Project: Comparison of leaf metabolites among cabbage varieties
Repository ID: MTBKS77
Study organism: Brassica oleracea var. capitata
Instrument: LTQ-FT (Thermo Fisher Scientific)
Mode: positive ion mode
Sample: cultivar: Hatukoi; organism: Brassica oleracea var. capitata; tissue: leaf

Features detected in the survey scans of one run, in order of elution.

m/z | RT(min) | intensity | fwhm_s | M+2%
315.093 | 33.73 | 1.6e4 | 19 | -
1146.754 | 33.76 | 1.1e4 | 53 | -
541.616 | 33.76 | 1.1e4 | 17 | -
811.903 | 33.79 | 1.2e4 | 13 | -
198.185 | 33.82 | 9.0e3 | 9 | -
316.282 | 33.85 | 2.5e4 | 7 | -
309.997 | 33.85 | 1.6e4 | 71 | -
1123.608 | 33.85 | 1.2e4 | 15 | -
726.345 | 33.85 | 9.7e3 | 19 | -
223.471 | 33.85 | 8.6e3 | 26 | -
469.347 | 33.88 | 1.1e4 | 15 | -
728.367 | 33.91 | 1.3e4 | 19 | -
540.603 | 33.91 | 1.2e4 | 28 | -
609.291 | 33.94 | 5.1e4 | 1118 | -
612.289 | 33.94 | 1.2e4 | 27 | -
665.495 | 33.94 | 9.1e3 | 17 | -
249.206 | 33.98 | 1.8e4 | 32 | -
376.042 | 34.01 | 5.3e4 | 232 | -
551.351 | 34.01 | 3.4e4 | 32 | -
308.000 | 34.01 | 1.9e4 | 12 | -
834.407 | 34.07 | 1.2e4 | 17 | -
224.185 | 34.07 | 1.0e4 | 40 | -
810.954 | 34.07 | 9.0e3 | 46 | -
142.097 | 34.07 | 8.7e3 | 10 | -
539.622 | 34.11 | 1.5e4 | 23 | -
818.395 | 34.11 | 1.0e4 | 17 | -
1101.764 | 34.11 | 7.6e3 | 32 | -
380.022 | 34.14 | 2.4e4 | 1174 | -
726.388 | 34.14 | 1.2e4 | 11 | -
309.997 | 34.17 | 1.7e4 | 23 | -
685.467 | 34.17 | 1.1e4 | 77 | -
269.813 | 34.20 | 1.2e4 | 21 | -
1120.650 | 34.20 | 7.9e3 | 42 | -
359.742 | 34.23 | 1.2e4 | 27 | -
381.035 | 34.29 | 3.6e4 | 34 | -
382.029 | 34.29 | 2.7e4 | 28 | -
695.464 | 34.29 | 1.2e4 | 58 | -
1123.751 | 34.33 | 1.0e4 | 13 | -
812.418 | 34.36 | 1.3e4 | 40 | -
309.997 | 34.39 | 1.2e4 | 12 | -
705.524 | 34.39 | 1.0e4 | 19 | -
640.285 | 34.42 | 1.2e4 | 13 | -
224.185 | 34.42 | 1.1e4 | 13 | -
608.267 | 34.45 | 1.3e4 | 27 | -
142.097 | 34.45 | 1.0e4 | 25 | -
1102.623 | 34.45 | 8.9e3 | 17 | -
223.474 | 34.45 | 8.4e3 | 15 | -
814.989 | 34.45 | 8.2e3 | 21 | -
726.325 | 34.49 | 1.9e4 | 131 | -
377.047 | 34.49 | 1.0e4 | 15 | -
610.211 | 34.52 | 1.7e4 | 35 | -
1119.768 | 34.52 | 1.1e4 | 33 | -
843.454 | 34.55 | 1.7e4 | 74 | -
727.512 | 34.55 | 9.3e3 | 10 | -
1118.794 | 34.55 | 7.7e3 | 19 | -
926.467 | 34.58 | 2.1e4 | 8 | -
835.520 | 34.58 | 1.2e4 | 23 | -
811.877 | 34.58 | 9.8e3 | 14 | -
223.477 | 34.58 | 8.8e3 | 20 | -
224.185 | 34.61 | 1.4e4 | 16 | -
1104.706 | 34.61 | 1.0e4 | 55 | -
726.389 | 34.61 | 9.0e3 | 12 | -
309.997 | 34.64 | 1.5e4 | 10 | -
657.265 | 34.68 | 1.1e4 | 68 | -
376.021 | 34.68 | 7.7e3 | 64 | -
834.407 | 34.71 | 1.1e4 | 20 | -
228.194 | 34.71 | 9.6e3 | 22 | -
954.500 | 34.74 | 1.4e4 | 8 | -
540.592 | 34.74 | 1.2e4 | 44 | -
198.185 | 34.74 | 9.1e3 | 18 | -
1123.750 | 34.74 | 8.1e3 | 22 | -
810.900 | 34.78 | 5.0e4 | 92 | -
249.206 | 34.78 | 1.7e4 | 27 | -
610.273 | 34.78 | 1.6e4 | 37 | -
223.479 | 34.78 | 9.4e3 | 22 | -
1126.687 | 34.81 | 9.8e3 | 14 | -
810.956 | 34.81 | 7.7e3 | 29 | -
315.093 | 34.84 | 1.2e4 | 31 | -
610.305 | 34.84 | 9.9e3 | 125 | -
228.196 | 34.88 | 2.8e4 | 10 | -
470.357 | 34.97 | 4.0e4 | 256 | -
612.208 | 34.97 | 2.6e4 | 78 | -
728.522 | 34.97 | 2.3e4 | 110 | -
610.296 | 34.97 | 1.3e4 | 15 | -
844.458 | 34.97 | 9.9e3 | 46 | -
1119.650 | 35.00 | 1.7e4 | 143 | -
811.903 | 35.00 | 1.6e4 | 25 | -
641.270 | 35.00 | 1.6e4 | 111 | -
640.287 | 35.00 | 9.5e3 | 27 | -
308.000 | 35.04 | 2.2e4 | 60 | -
546.278 | 35.04 | 1.1e4 | 9 | -
469.339 | 35.04 | 9.7e3 | 85 | -
318.298 | 35.07 | 2.0e4 | 9 | -
318.293 | 35.07 | 1.7e4 | 8 | -
315.093 | 35.07 | 1.4e4 | 27 | -
324.207 | 35.07 | 8.4e3 | 13 | -
469.348 | 35.10 | 1.0e4 | 29 | -
612.289 | 35.10 | 9.9e3 | 47 | -
609.236 | 35.10 | 9.5e3 | 15 | -
309.997 | 35.13 | 1.5e4 | 35 | -
729.526 | 35.13 | 1.2e4 | 19 | -
626.278 | 35.17 | 9.3e3 | 84 | -
249.206 | 35.20 | 1.5e4 | 16 | -
223.478 | 35.20 | 1.1e4 | 20 | -
224.185 | 35.23 | 1.4e4 | 31 | -
405.196 | 35.23 | 1.4e4 | 14 | -
1123.719 | 35.23 | 1.2e4 | 22 | -
705.526 | 35.23 | 1.0e4 | 47 | -
380.039 | 35.26 | 1.8e4 | 16 | -
834.908 | 35.26 | 7.8e3 | 16 | -
376.042 | 35.30 | 5.5e4 | 116 | -
812.419 | 35.30 | 1.4e4 | 37 | -
1121.731 | 35.33 | 2.0e4 | 95 | -
495.114 | 35.33 | 1.9e4 | 85 | -
610.273 | 35.33 | 1.6e4 | 20 | -
1101.735 | 35.33 | 9.4e3 | 22 | -
1124.755 | 35.33 | 9.0e3 | 39 | -
810.955 | 35.36 | 1.1e4 | 35 | -
1147.756 | 35.36 | 9.0e3 | 16 | -
315.093 | 35.39 | 1.5e4 | 12 | -
833.500 | 35.39 | 1.3e4 | 85 | -
688.498 | 35.39 | 1.3e4 | 53 | -
241.074 | 35.39 | 1.2e4 | 26 | -
540.927 | 35.39 | 1.1e4 | 100 | -
819.416 | 35.39 | 1.0e4 | 22 | -
541.614 | 35.39 | 8.1e3 | 12 | -
308.000 | 35.43 | 1.7e4 | 24 | -
728.366 | 35.46 | 1.3e4 | 91 | -
142.097 | 35.46 | 8.7e3 | 45 | -
381.035 | 35.49 | 2.9e4 | 10 | -
249.206 | 35.49 | 1.7e4 | 12 | -
610.296 | 35.49 | 1.4e4 | 16 | -
665.494 | 35.49 | 1.1e4 | 14 | -
699.496 | 35.49 | 7.6e3 | 12 | -
309.997 | 35.53 | 1.7e4 | 43 | -
707.434 | 35.53 | 1.1e4 | 32 | -
640.286 | 35.53 | 1.1e4 | 38 | -
685.496 | 35.53 | 9.1e3 | 24 | -
1101.764 | 35.53 | 7.6e3 | 33 | -
308.000 | 35.56 | 2.4e4 | 16 | -
1126.688 | 35.56 | 1.0e4 | 31 | -
607.265 | 35.59 | 3.6e4 | 97 | -
710.484 | 35.59 | 8.7e3 | 30 | -
540.622 | 35.62 | 7.7e3 | 38 | -
224.185 | 35.66 | 1.4e4 | 24 | -
780.554 | 35.66 | 9.3e3 | 62 | -
377.046 | 35.66 | 8.6e3 | 12 | -
198.185 | 35.66 | 7.6e3 | 20 | -
315.093 | 35.69 | 1.6e4 | 18 | -
613.211 | 35.69 | 1.2e4 | 12 | -
834.504 | 35.69 | 7.6e3 | 54 | -
380.037 | 35.72 | 2.1e4 | 54 | -
223.478 | 35.72 | 1.1e4 | 10 | -
695.464 | 35.75 | 1.5e4 | 12 | -
811.904 | 35.75 | 1.5e4 | 12 | -
610.274 | 35.79 | 1.6e4 | 12 | -
758.569 | 35.79 | 1.6e4 | 16 | -
686.453 | 35.79 | 1.0e4 | 16 | -
239.212 | 35.79 | 8.8e3 | 26 | -
377.038 | 35.85 | 2.6e4 | 652 | -
224.185 | 35.85 | 1.3e4 | 16 | -
1146.753 | 35.85 | 1.1e4 | 40 | -
575.503 | 35.85 | 1.1e4 | 14 | -
710.474 | 35.89 | 7.9e3 | 16 | -
659.363 | 35.92 | 1.7e4 | 8 | -
573.487 | 35.92 | 1.6e4 | 64 | -
378.049 | 35.95 | 9.1e3 | 32 | -
142.097 | 35.99 | 1.1e4 | 24 | -
711.464 | 35.99 | 9.6e3 | 34 | -
711.482 | 35.99 | 7.8e3 | 28 | -
811.401 | 36.02 | 3.0e4 | 20 | -
266.227 | 36.02 | 9.3e3 | 96 | -
551.351 | 36.09 | 3.4e4 | 55 | -
249.206 | 36.09 | 2.3e4 | 12 | -
843.454 | 36.09 | 1.4e4 | 24 | -
315.093 | 36.12 | 1.8e4 | 28 | -
309.997 | 36.12 | 1.7e4 | 35 | -
726.345 | 36.12 | 1.4e4 | 18 | -
377.046 | 36.16 | 8.6e3 | 28 | -
810.956 | 36.16 | 7.8e3 | 44 | -
381.035 | 36.19 | 3.3e4 | 12 | -
1132.739 | 36.19 | 2.5e4 | 141 | -
713.511 | 36.19 | 1.3e4 | 30 | -
697.480 | 36.19 | 1.1e4 | 35 | -
685.467 | 36.19 | 1.0e4 | 65 | -
223.481 | 36.19 | 9.5e3 | 12 | -
345.282 | 36.19 | 8.8e3 | 14 | -
389.111 | 36.19 | 8.4e3 | 49 | -
551.852 | 36.22 | 2.3e4 | 50 | -
835.520 | 36.22 | 1.4e4 | 42 | -
728.366 | 36.22 | 1.3e4 | 24 | -
1124.617 | 36.22 | 1.1e4 | 16 | -
224.185 | 36.26 | 1.5e4 | 26 | -
469.363 | 36.26 | 7.9e3 | 21 | -
608.267 | 36.29 | 1.2e4 | 85 | -
541.281 | 36.32 | 3.7e4 | 118 | -
709.480 | 36.32 | 3.2e4 | 84 | -
387.178 | 36.36 | 4.2e4 | 13 | -
712.500 | 36.36 | 2.5e4 | 70 | -
688.499 | 36.36 | 1.7e4 | 68 | -
